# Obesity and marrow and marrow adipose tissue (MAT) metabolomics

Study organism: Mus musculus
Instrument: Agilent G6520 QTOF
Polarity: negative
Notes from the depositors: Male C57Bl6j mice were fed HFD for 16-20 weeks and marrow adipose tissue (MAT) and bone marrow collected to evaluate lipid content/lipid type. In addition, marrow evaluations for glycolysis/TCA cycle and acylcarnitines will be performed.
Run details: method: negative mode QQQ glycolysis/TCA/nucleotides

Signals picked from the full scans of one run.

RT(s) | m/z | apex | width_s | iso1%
832 | 367.885 | 4.6e2 | 9 | -
832 | 485.264 | 4.3e2 | 16 | -
833 | 309.106 | 5.0e2 | 5 | -
833 | 294.888 | 4.8e2 | 20 | -
833 | 727.359 | 3.9e2 | 19 | -
834 | 270.898 | 8.0e2 | 7 | -
834 | 486.250 | 7.3e2 | 11 | -
834 | 502.261 | 5.0e2 | 7 | -
834 | 388.135 | 4.4e2 | 7 | -
834 | 527.285 | 3.9e2 | 16 | -
835 | 380.975 | 7.0e2 | 10 | -
835 | 326.022 | 5.7e2 | 64 | -
835 | 331.103 | 5.2e2 | 19 | -
835 | 490.275 | 5.1e2 | 21 | -
835 | 491.273 | 4.9e2 | 7 | -
835 | 350.867 | 4.6e2 | 17 | -
835 | 338.894 | 3.5e2 | 12 | -
837 | 402.998 | 6.7e2 | 46 | -
837 | 155.865 | 4.0e2 | 17 | -
837 | 241.219 | 3.5e2 | 11 | -
838 | 462.272 | 6.7e2 | 25 | -
838 | 293.889 | 5.6e2 | 8 | -
838 | 172.840 | 4.7e2 | 6 | -
838 | 347.091 | 3.5e2 | 5 | -
839 | 545.292 | 4.3e2 | 22 | -
840 | 388.140 | 3.9e2 | 5 | -
840 | 401.196 | 3.6e2 | 11 | -
841 | 412.825 | 4.2e2 | 17 | -
841 | 445.239 | 4.1e2 | 6 | -
841 | 248.048 | 4.1e2 | 11 | -
842 | 513.287 | 5.6e2 | 10 | -
842 | 119.035 | 5.3e2 | 19 | -
842 | 419.211 | 4.2e2 | 16 | -
843 | 289.097 | 4.1e2 | 14 | -
844 | 352.860 | 6.7e2 | 30 | -
844 | 241.216 | 4.6e2 | 8 | -
845 | 316.064 | 5.5e2 | 12 | -
845 | 211.931 | 4.5e2 | 9 | -
846 | 460.237 | 4.7e2 | 14 | -
847 | 444.242 | 8.5e2 | 31 | -
